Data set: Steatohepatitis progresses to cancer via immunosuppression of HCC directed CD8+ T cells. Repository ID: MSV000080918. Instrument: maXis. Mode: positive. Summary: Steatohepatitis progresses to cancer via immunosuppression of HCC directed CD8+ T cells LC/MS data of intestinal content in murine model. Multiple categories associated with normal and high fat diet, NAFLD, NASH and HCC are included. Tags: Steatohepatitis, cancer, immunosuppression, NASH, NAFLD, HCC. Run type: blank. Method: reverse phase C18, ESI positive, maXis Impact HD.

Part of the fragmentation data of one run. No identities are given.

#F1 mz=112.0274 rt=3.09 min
112.027,999 | 99.019,198 | 97.008,196 | 93.017,127 | 98.014,92 | 84.014,85 | 106.011,78 | 88.000,69 | 88.954,53

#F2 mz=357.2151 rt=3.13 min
357.218,999 | 250.157,439 | 143.095,198 | 216.123,181 | 159.066,171 | 123.115,132 | 202.105,95 | 115.038,71 | 124.119,63 | 184.135,59 | 242.139,58 | 145.048,55 | 125.130,54 | 281.066,51

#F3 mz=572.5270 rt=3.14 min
526.500,999 | 337.218,260 | 131.000,219 | 321.927,187 | 320.017,173 | 526.447,173 | 526.240,169 | 229.921,150 | 149.014,141 | 535.504,141 | 257.114,137 | 337.195,137 | 479.906,132 | 222.942,123

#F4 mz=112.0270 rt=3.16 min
112.028,999 | 99.020,115 | 88.018,76 | 93.019,69 | 98.015,63 | 97.008,40 | 107.016,39 | 90.006,34 | 101.009,29 | 106.031,22 | 100.941,19 | 88.075,18

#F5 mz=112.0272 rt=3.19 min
112.028,999 | 93.019,605 | 99.017,244 | 84.012,234 | 94.007,81 | 102.022,74 | 87.998,66 | 103.000,66 | 88.953,49 | 90.945,49

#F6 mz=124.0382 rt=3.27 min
124.038,999 | 108.958,14

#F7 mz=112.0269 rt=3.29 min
112.027,999 | 84.015,314 | 99.017,197 | 93.018,187 | 107.023,73 | 109.016,69 | 75.012,58 | 86.054,50 | 103.019,42

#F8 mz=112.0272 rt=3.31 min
112.025,999 | 93.020,311 | 99.020,298 | 84.014,260 | 101.012,107 | 106.016,86 | 93.068,78 | 100.942,64 | 82.978,62 | 98.979,59 | 80.006,54 | 90.947,43 | 109.051,32

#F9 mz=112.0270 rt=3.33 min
112.028,999 | 93.020,230 | 99.018,217 | 84.012,106 | 81.013,75 | 106.012,63 | 106.027,56 | 90.014,49 | 97.019,49 | 109.959,37

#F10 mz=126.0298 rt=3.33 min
84.957,999 | 116.970,134 | 88.024,114 | 115.937,99

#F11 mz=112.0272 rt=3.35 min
112.027,999 | 93.017,229 | 99.021,150 | 82.981,87 | 90.005,87 | 102.023,80 | 97.005,77 | 98.969,70 | 98.014,61 | 109.020,59 | 88.951,54 | 84.012,26

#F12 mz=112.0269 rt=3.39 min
112.027,999 | 93.018,618 | 99.020,475 | 110.017,192 | 90.012,168 | 100.013,154 | 101.028,147 | 102.024,140 | 84.014,112 | 107.023,105 | 109.034,105 | 88.001,101 | 97.007,98 | 98.015,84

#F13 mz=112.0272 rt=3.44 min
112.027,999 | 93.017,361 | 98.016,164 | 99.022,124 | 106.029,73 | 84.013,60

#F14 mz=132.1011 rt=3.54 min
132.100,999 | 86.094,908 | 87.091,89 | 113.964,89 | 118.035,49 | 112.991,46

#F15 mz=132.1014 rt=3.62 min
86.094,999 | 132.100,930 | 112.030,93 | 99.000,83 | 106.024,71 | 93.019,69 | 98.970,69 | 112.993,67 | 110.007,55 | 113.959,52 | 87.096,48

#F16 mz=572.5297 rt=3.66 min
526.506,999 | 149.014,358 | 527.007,309 | 379.144,264 | 566.941,191 | 368.403,181 | 547.028,181 | 130.999,176 | 500.985,176 | 321.934,162 | 402.021,162 | 225.106,157 | 234.977,152 | 414.968,152

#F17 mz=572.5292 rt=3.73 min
526.514,999 | 527.004,332 | 352.302,124 | 269.998,120 | 365.130,120 | 388.091,120 | 137.992,106 | 437.534,106 | 556.207,102 | 526.438,99 | 204.990,95 | 377.927,95 | 378.953,95 | 535.438,95

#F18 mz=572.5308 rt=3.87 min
526.506,999 | 527.005,282 | 112.991,169 | 526.559,169 | 372.094,165 | 531.528,161 | 401.015,157 | 149.012,137 | 494.065,137 | 321.936,133 | 398.828,133 | 533.007,129 | 388.450,125 | 318.143,121

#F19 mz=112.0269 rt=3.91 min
112.028,999 | 93.019,229 | 99.018,210 | 90.014,118 | 84.011,112 | 90.948,82 | 88.000,65 | 89.002,59 | 75.005,53 | 107.022,47 | 109.016,35 | 102.997,33 | 102.017,31 | 106.010,25

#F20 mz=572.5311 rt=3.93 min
526.514,999 | 149.008,239 | 525.177,204 | 131.000,161 | 535.513,152 | 200.133,130 | 228.949,126 | 484.031,126 | 319.199,122 | 323.978,122 | 503.443,113 | 245.935,109 | 316.200,109 | 498.252,109

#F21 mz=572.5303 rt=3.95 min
526.508,999 | 337.207,209 | 490.511,188 | 503.974,188 | 366.040,125 | 383.981,125 | 531.477,125 | 482.510,121 | 535.498,121 | 316.657,113 | 188.001,109 | 229.064,109 | 544.481,109 | 475.967,105

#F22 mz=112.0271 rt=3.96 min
112.028,999 | 99.019,312 | 93.018,164 | 79.016,107 | 106.023,55 | 98.016,53 | 81.008,52 | 84.015,50 | 97.025,50 | 100.009,42 | 109.018,42 | 89.995,39 | 90.012,39

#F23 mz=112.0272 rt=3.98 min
112.028,999 | 93.018,165 | 99.018,165 | 84.016,113 | 80.008,84 | 75.041,53 | 90.012,51 | 97.011,51 | 100.012,48 | 88.949,26 | 90.945,24

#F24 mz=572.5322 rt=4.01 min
526.510,999 | 330.968,194 | 187.111,172 | 244.111,172 | 519.143,168 | 339.224,164 | 153.008,159 | 247.931,159 | 570.912,155 | 356.985,151 | 404.925,146 | 338.204,142 | 360.950,142 | 86.973,138

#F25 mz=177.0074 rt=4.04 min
177.008,999 | 149.012,508 | 155.031,455 | 119.045,428 | 168.042,375 | 131.002,348 | 112.024,294 | 158.023,294 | 158.079,223 | 167.026,205

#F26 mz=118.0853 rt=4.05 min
118.085,999 | 101.059,67

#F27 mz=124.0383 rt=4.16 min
124.039,999 | 80.049,20

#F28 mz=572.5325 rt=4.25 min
526.503,999 | 535.508,203 | 131.004,148 | 337.206,145 | 543.503,145 | 511.000,134 | 374.068,131 | 441.210,131 | 527.994,131 | 197.121,121 | 295.156,103 | 544.962,100 | 82.977,96 | 361.771,96

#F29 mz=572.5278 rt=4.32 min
526.507,999 | 337.206,288 | 527.012,262 | 131.001,210 | 405.043,141 | 527.293,141 | 386.980,131 | 84.048,124 | 149.012,121 | 262.017,115 | 545.960,115 | 340.907,105 | 319.192,102 | 247.999,95

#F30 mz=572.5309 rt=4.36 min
526.507,999 | 381.043,201 | 416.146,189 | 527.006,185 | 531.495,177 | 359.018,169 | 337.205,148 | 319.200,140 | 534.047,140 | 347.947,136 | 229.923,132 | 309.955,132 | 338.206,127 | 217.950,123
